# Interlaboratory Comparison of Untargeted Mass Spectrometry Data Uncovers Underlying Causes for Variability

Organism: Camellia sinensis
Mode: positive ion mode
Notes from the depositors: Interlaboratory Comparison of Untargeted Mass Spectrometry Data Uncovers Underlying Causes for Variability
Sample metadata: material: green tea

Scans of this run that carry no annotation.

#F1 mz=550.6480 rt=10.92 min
85.100 28.4
89.060 89.9
133.086 100.0
177.113 41.9
311.296 33.4
312.293 22.5
313.178 91.6
314.183 28.2
371.159 33.9
385.178 66.4
471.365 32.7
495.269 22.4
509.279 20.8
509.478 21.2
511.402 24.0
511.491 34.8

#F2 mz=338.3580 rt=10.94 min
83.086 1.6
256.264 100.0
257.267 18.5
258.272 1.9
298.310 2.9

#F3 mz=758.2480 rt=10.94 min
147.066 9.4
184.074 8.9
221.085 26.3
281.051 100.0
282.051 25.4
283.049 16.1
295.103 8.2
341.018 23.2
355.071 37.4
356.071 10.6
415.037 18.9
416.036 9.5
429.088 50.3
430.089 23.1
431.086 14.3
503.108 64.2
504.109 33.5
505.106 19.7

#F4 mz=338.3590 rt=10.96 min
256.264 100.0
256.308 1.8
257.268 19.3
258.271 2.1
298.311 2.3

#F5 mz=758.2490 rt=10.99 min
147.066 8.4
221.085 26.5
281.052 100.0
282.052 27.1
283.049 16.3
295.103 8.7
341.018 22.2
342.019 7.0
355.070 32.6
356.071 11.2
415.036 20.3
416.036 8.0
429.089 50.0
430.091 24.1
431.088 13.5
503.108 62.6
504.108 32.3
505.105 22.8

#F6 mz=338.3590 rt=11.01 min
83.086 2.7
97.103 1.7
109.101 1.9
135.120 1.8
149.135 1.6
256.264 100.0
257.267 16.2
258.267 1.5
281.056 1.6
298.309 4.4
299.309 1.6
301.075 1.4
303.305 2.3
321.314 4.3

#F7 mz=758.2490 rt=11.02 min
147.066 8.5
221.085 26.4
222.085 7.2
281.051 100.0
282.053 25.5
283.051 14.6
295.103 9.9
341.018 21.1
355.070 29.1
356.070 10.7
415.037 18.4
416.038 9.0
429.089 49.5
430.089 22.7
431.088 12.8
503.108 60.8
504.110 30.8
505.106 19.4

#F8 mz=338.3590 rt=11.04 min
81.072 2.3
83.086 1.9
97.102 2.7
111.117 2.0
123.117 2.3
256.264 100.0
257.267 19.5
281.050 3.8
298.312 7.8
299.314 2.6
301.073 2.1
303.297 2.6
303.312 1.9
321.316 5.5
322.320 1.8

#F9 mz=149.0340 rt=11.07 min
64.928 16.5
67.030 39.6
79.053 21.6
88.007 32.2
89.006 20.5
91.065 22.1
93.032 16.7
93.072 15.7
105.955 100.0
106.957 31.2
107.062 20.2
107.084 37.5
115.965 45.3
121.030 43.7
123.975 16.5
124.962 31.0
133.075 38.1
135.058 20.5

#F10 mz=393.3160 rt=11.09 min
71.086 6.2
95.085 5.6
149.024 100.0
150.028 69.4
151.029 17.0
167.035 11.5
168.038 12.0
281.170 19.1
354.374 58.3
355.188 4.4
355.380 15.6

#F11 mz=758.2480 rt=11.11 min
147.067 8.2
221.085 26.0
281.052 100.0
282.052 26.1
283.049 15.7
295.104 9.9
341.019 24.3
342.017 7.5
355.071 31.4
356.072 9.4
415.036 20.0
416.038 7.6
429.089 51.3
430.090 22.4
431.090 12.6
503.107 65.5
504.108 30.5
505.105 20.5

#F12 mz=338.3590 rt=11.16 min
69.071 19.1
81.071 19.5
83.086 38.1
95.086 27.6
97.102 48.0
109.102 24.6
111.117 35.3
114.092 24.7
121.102 20.7
123.118 18.9
128.108 20.9
135.118 31.5
149.133 29.3
163.149 19.8
303.305 82.1
304.309 21.4
321.316 100.0
322.319 26.8

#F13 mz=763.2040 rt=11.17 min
101.073 40.0
223.082 18.4
281.052 100.0
282.050 47.1
283.049 58.7
283.259 21.3
284.052 24.6
355.071 17.5
358.069 18.9
393.296 19.0
431.089 29.8
432.087 39.3
433.088 26.0
505.103 29.6
506.105 42.8
507.111 34.4
761.585 49.2
761.624 17.0

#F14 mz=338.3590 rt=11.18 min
81.070 18.4
83.086 37.7
95.086 26.0
97.102 47.6
100.076 16.3
109.102 24.7
111.117 31.4
114.092 25.6
121.102 20.3
123.118 16.5
128.108 19.6
135.118 31.5
149.133 27.1
163.149 19.1
303.305 79.5
304.309 21.4
321.316 100.0
322.318 23.3

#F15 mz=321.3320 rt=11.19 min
69.070 9.1
83.086 15.5
95.087 11.7
97.102 13.0
109.103 20.5
111.116 9.2
123.117 10.1
125.134 6.8
135.119 8.0
149.134 9.3
163.147 7.6
281.051 100.0
282.040 9.1
282.056 27.5
283.051 14.0
284.295 48.1
303.304 20.5
304.306 8.0

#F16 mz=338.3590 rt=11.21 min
69.070 19.0
81.070 19.5
83.086 38.0
95.086 25.3
97.102 46.6
109.102 24.9
111.118 37.6
114.092 24.8
121.102 21.0
128.108 21.4
135.117 29.4
149.133 28.6
163.149 19.4
256.263 25.8
303.305 86.1
304.308 22.2
321.316 100.0
322.319 26.0

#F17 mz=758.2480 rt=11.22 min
147.067 8.8
221.085 24.5
281.051 100.0
282.052 29.3
283.050 13.4
295.103 10.9
341.017 22.2
342.020 8.2
355.069 31.9
356.070 11.5
415.037 17.6
416.037 8.3
429.089 53.1
430.089 23.2
431.087 13.3
503.107 66.4
504.108 30.8
505.107 21.6

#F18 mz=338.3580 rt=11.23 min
81.070 20.5
83.086 39.6
95.086 25.6
97.102 49.3
100.076 18.9
109.102 24.1
111.118 36.3
114.092 20.7
121.101 21.3
128.108 20.2
135.118 29.9
149.133 31.8
163.149 20.8
256.265 46.4
303.304 76.7
304.306 22.2
321.315 100.0
322.319 27.3

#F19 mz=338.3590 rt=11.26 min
81.070 17.4
83.086 46.2
95.086 28.6
97.102 44.3
109.101 23.0
111.118 38.2
114.092 24.2
121.102 18.5
128.107 20.4
135.117 35.5
149.133 27.3
156.139 17.7
163.149 19.6
256.263 54.4
303.305 79.8
304.309 19.3
321.316 100.0
322.319 26.9

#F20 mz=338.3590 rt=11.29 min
69.070 22.6
81.070 23.8
83.086 39.5
95.086 29.8
97.102 57.8
109.102 24.6
111.117 38.9
114.092 29.9
128.108 23.7
135.118 38.6
139.112 18.6
149.134 30.3
163.149 24.1
256.263 68.8
303.304 83.0
304.309 21.0
321.315 100.0
322.318 29.7

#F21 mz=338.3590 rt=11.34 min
69.071 19.1
81.070 19.4
83.086 34.2
95.086 25.7
97.101 43.9
109.101 23.5
111.118 25.9
114.092 21.1
121.103 19.4
128.108 26.8
135.118 28.2
142.122 17.8
149.132 28.9
256.263 80.9
303.304 70.2
304.308 22.4
321.315 100.0
322.318 23.3

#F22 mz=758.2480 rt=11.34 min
147.067 10.1
221.086 26.1
281.052 100.0
282.053 24.9
283.050 14.4
295.104 9.6
341.018 22.3
355.070 30.8
356.071 11.4
357.068 7.0
415.038 18.5
416.039 8.0
429.090 50.9
430.090 22.1
431.086 11.9
503.108 60.1
504.109 30.9
505.106 20.7

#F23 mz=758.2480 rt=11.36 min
147.066 8.6
221.085 29.1
281.052 100.0
282.052 25.8
283.050 15.8
295.103 9.2
341.018 25.0
342.019 7.2
355.070 30.9
356.070 11.0
357.070 6.6
415.036 18.8
429.089 51.1
430.090 21.0
431.088 14.3
503.108 60.9
504.109 30.3
505.106 23.9

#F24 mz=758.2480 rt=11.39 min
147.066 7.9
221.085 25.7
281.052 100.0
282.052 26.4
283.048 15.7
295.103 11.0
341.018 23.5
342.019 8.1
355.070 32.9
356.071 10.9
415.037 19.4
416.036 7.3
429.088 52.5
430.091 21.9
431.086 14.6
503.107 65.5
504.109 31.5
505.107 18.8

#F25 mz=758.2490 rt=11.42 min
147.066 9.1
221.085 25.4
281.051 100.0
282.052 28.1
283.050 14.5
295.104 8.9
341.018 22.9
342.019 7.5
355.069 31.6
356.071 10.9
415.038 19.2
429.088 49.8
430.089 21.0
431.087 13.7
503.107 64.1
504.109 33.1
505.107 25.3
506.106 7.4

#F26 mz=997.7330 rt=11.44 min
997.601 1.1
997.700 100.0
997.793 2.5

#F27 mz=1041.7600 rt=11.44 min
1041.628 1.1
1041.726 100.0
1041.827 2.1

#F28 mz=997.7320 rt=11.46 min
997.597 1.2
997.699 100.0
997.794 2.7

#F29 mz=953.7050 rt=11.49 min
953.511 0.7
953.581 0.7
953.673 100.0
953.770 2.3

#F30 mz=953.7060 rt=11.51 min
953.503 0.6
953.573 0.7
953.674 100.0
953.771 2.0
954.087 0.8

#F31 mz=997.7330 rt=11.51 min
911.654 100.0

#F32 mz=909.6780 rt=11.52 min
909.546 1.3
909.648 100.0
909.742 2.2
910.053 0.5

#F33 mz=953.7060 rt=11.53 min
953.502 0.8
953.586 0.5
953.674 100.0
953.771 2.2
954.090 0.5

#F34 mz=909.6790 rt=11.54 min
909.542 0.9
909.647 100.0
909.746 1.7
909.907 0.6
910.051 1.5

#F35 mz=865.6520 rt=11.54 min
865.519 1.0
865.622 100.0
865.714 2.4
866.019 0.5

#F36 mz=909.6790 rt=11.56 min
909.543 1.0
909.649 100.0
909.747 1.8
910.052 1.1

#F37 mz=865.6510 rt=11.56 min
865.512 0.9
865.622 100.0
865.717 1.7
866.016 1.3

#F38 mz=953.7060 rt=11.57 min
867.624 100.0
868.624 46.3

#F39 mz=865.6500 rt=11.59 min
51.933 19.6
278.880 16.4
374.845 16.0
376.851 22.9
390.800 21.9
472.809 75.7
474.823 100.0
474.850 23.6
486.786 15.6
488.783 59.8
490.769 25.5
570.770 20.5
572.798 31.7
575.125 27.0
586.761 22.9
641.510 30.5
643.530 18.3
857.511 18.6

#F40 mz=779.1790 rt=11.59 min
184.074 100.0
386.801 3.0
388.808 16.5
390.812 2.3
406.768 3.8
486.779 25.0
488.780 17.1
497.763 3.3
504.754 4.0
520.476 2.7
537.128 2.3
542.700 3.0
581.461 5.3
584.760 7.3
680.588 2.7
684.631 2.6
696.593 3.6
779.191 5.7

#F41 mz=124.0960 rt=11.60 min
60.960 12.2
81.044 40.0
82.054 40.4
83.063 31.2
84.046 100.0
84.076 14.1
84.937 14.1
85.055 9.8
106.066 8.3
113.021 22.0

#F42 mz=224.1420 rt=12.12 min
58.065 3.6
79.055 9.7
91.054 3.5
93.070 34.3
94.075 5.1
97.970 7.7
119.049 3.3
121.066 35.2
141.959 6.5
153.911 6.5
165.056 100.0
165.913 7.4
166.060 9.2
167.912 17.4
168.947 8.6
169.910 4.0
182.960 3.4
185.899 4.6

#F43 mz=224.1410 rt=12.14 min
58.065 4.7
79.055 9.0
93.071 26.8
97.968 7.2
121.066 28.1
122.067 3.4
136.933 2.4
140.955 2.7
141.959 3.6
153.915 4.7
165.056 100.0
165.911 8.4
166.059 9.5
167.911 13.1
168.948 4.1
169.909 3.4
185.902 4.7
190.938 2.6

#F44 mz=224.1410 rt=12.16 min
58.064 4.4
79.054 7.9
91.056 3.1
93.071 31.0
94.073 2.2
97.969 8.0
101.952 2.4
119.050 4.5
121.065 30.3
140.953 5.1
141.958 5.8
165.056 100.0
165.913 4.8
166.060 8.7
167.912 17.5
168.949 8.4
169.905 2.9
185.900 2.9

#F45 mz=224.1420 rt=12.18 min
79.055 6.5
93.070 31.8
97.970 8.7
101.952 2.9
113.963 2.2
119.052 2.9
121.066 22.9
122.067 2.8
138.975 2.6
141.959 6.6
153.914 5.3
165.055 100.0
165.913 4.0
166.058 10.8
167.913 11.6
168.950 4.5
182.963 2.3
185.902 4.4

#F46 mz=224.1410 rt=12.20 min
58.066 3.4
60.081 3.0
79.056 8.9
93.070 34.3
94.072 3.9
97.969 6.4
119.051 3.9
121.066 28.7
122.068 5.2
138.972 3.0
141.958 6.0
153.910 4.2
165.056 100.0
165.911 6.4
166.058 10.7
167.912 13.6
168.950 5.6
169.906 5.2

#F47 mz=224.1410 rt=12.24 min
60.081 4.8
79.055 6.3
93.070 34.0
97.969 7.9
101.951 4.1
119.048 3.2
121.066 27.4
122.071 4.1
141.960 3.9
149.903 3.3
153.921 2.9
165.055 100.0
165.916 3.8
166.057 13.9
167.913 12.0
168.947 7.3
169.909 2.9
182.959 3.0

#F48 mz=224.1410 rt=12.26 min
79.054 8.3
93.070 31.4
94.074 3.0
97.969 7.5
119.050 5.2
121.067 27.5
141.961 4.6
149.021 2.3
153.912 6.6
165.055 100.0
165.912 6.0
166.058 12.3
167.911 12.0
168.941 4.1
168.952 2.9
169.908 5.8
185.901 5.5
207.023 3.2

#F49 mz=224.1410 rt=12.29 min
58.065 2.8
79.054 7.6
91.053 3.1
93.071 28.5
97.971 4.9
121.066 31.0
122.069 3.2
141.962 3.2
149.906 2.5
153.914 4.7
165.055 100.0
165.908 3.7
165.920 4.6
166.059 10.0
167.912 11.5
168.948 3.2
185.902 5.0
190.937 2.7

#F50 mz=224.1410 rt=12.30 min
58.066 3.1
60.080 4.7
79.055 6.8
93.070 28.6
94.074 2.9
97.970 8.5
119.050 2.5
121.066 28.2
136.934 3.5
141.961 4.7
153.915 5.4
165.056 100.0
165.911 5.4
166.059 11.4
167.912 9.8
168.948 5.3
169.906 2.8
185.900 3.2

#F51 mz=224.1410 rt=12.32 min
60.082 2.7
79.054 7.1
93.071 41.2
97.969 6.9
101.950 2.1
119.051 5.5
121.065 29.4
122.069 4.2
137.965 2.3
141.956 3.5
153.913 2.2
165.055 100.0
165.913 4.4
166.059 8.4
167.911 11.1
168.949 3.8
169.909 2.1
185.902 2.0

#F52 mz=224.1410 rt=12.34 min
58.066 3.4
79.055 8.6
93.071 31.2
94.074 2.9
97.969 7.6
119.048 4.4
120.053 3.1
121.064 30.2
122.070 4.4
141.961 2.8
153.913 3.2
165.056 100.0
165.909 4.1
166.060 14.0
167.914 10.9
168.950 5.0
169.904 4.4
182.963 3.1

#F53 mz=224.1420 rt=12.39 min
58.064 3.9
79.056 7.9
91.054 3.2
93.071 35.3
94.074 5.5
97.969 7.8
119.048 4.3
121.065 30.9
122.069 3.5
141.935 3.5
141.958 3.1
153.913 4.1
165.056 100.0
165.913 3.0
166.058 9.6
167.913 11.3
168.949 3.0
169.904 4.1

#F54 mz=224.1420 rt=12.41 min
58.065 3.2
79.055 7.0
91.055 3.1
93.071 28.2
97.968 8.5
101.950 3.2
119.046 3.8
121.064 24.3
140.953 2.8
141.960 3.3
153.911 4.4
165.055 100.0
165.913 4.6
166.059 9.2
167.912 13.7
168.946 3.7
182.960 3.1
185.900 2.8

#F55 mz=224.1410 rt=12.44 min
58.065 3.6
60.083 2.2
79.054 8.5
93.070 27.0
97.969 9.7
101.948 3.2
119.049 5.2
121.066 31.8
122.069 2.3
141.962 4.2
153.914 3.9
165.056 100.0
165.913 5.0
166.059 12.9
167.914 9.3
168.951 5.8
169.902 2.1
185.904 1.9

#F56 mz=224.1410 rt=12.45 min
58.065 3.5
60.080 3.3
79.054 7.6
91.053 2.6
93.070 28.5
97.970 7.6
119.051 4.1
121.066 28.3
136.932 3.2
141.960 3.2
153.913 3.6
165.056 100.0
165.913 3.9
166.059 7.4
167.912 13.3
168.949 4.7
169.906 2.6
182.963 3.0

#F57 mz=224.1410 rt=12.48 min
58.065 4.4
79.055 6.8
91.055 3.6
93.071 33.3
94.074 3.0
97.969 6.1
121.066 28.3
122.070 2.6
136.932 2.6
141.935 2.5
141.960 3.4
153.913 4.6
165.056 100.0
165.912 3.7
166.058 7.3
167.911 9.1
168.947 4.9
169.905 2.8

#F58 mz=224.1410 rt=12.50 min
79.055 9.2
93.070 28.6
94.073 4.8
97.969 8.3
101.950 3.7
119.048 2.8
121.065 36.7
122.070 2.7
141.958 4.0
153.910 3.4
165.056 100.0
165.909 4.9
165.918 2.4
166.058 16.0
167.913 10.4
168.951 3.0
169.907 3.6
190.934 2.1

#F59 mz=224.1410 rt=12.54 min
60.080 2.6
79.054 10.7
91.054 3.6
93.070 26.2
97.970 10.8
99.969 2.5
101.950 3.2
119.049 6.7
121.066 28.2
122.068 2.9
141.961 5.1
149.900 2.6
153.915 3.7
165.055 100.0
166.059 10.1
167.911 12.5
168.947 3.8
169.911 4.3

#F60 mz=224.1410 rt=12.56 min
58.065 3.6
79.056 8.2
91.054 5.2
93.071 30.3
94.075 3.3
97.970 9.4
101.950 3.5
113.967 3.6
119.051 6.5
121.066 23.0
122.069 3.2
141.960 3.7
153.914 5.6
165.055 100.0
165.914 3.5
166.060 10.4
167.911 7.2
168.949 4.8
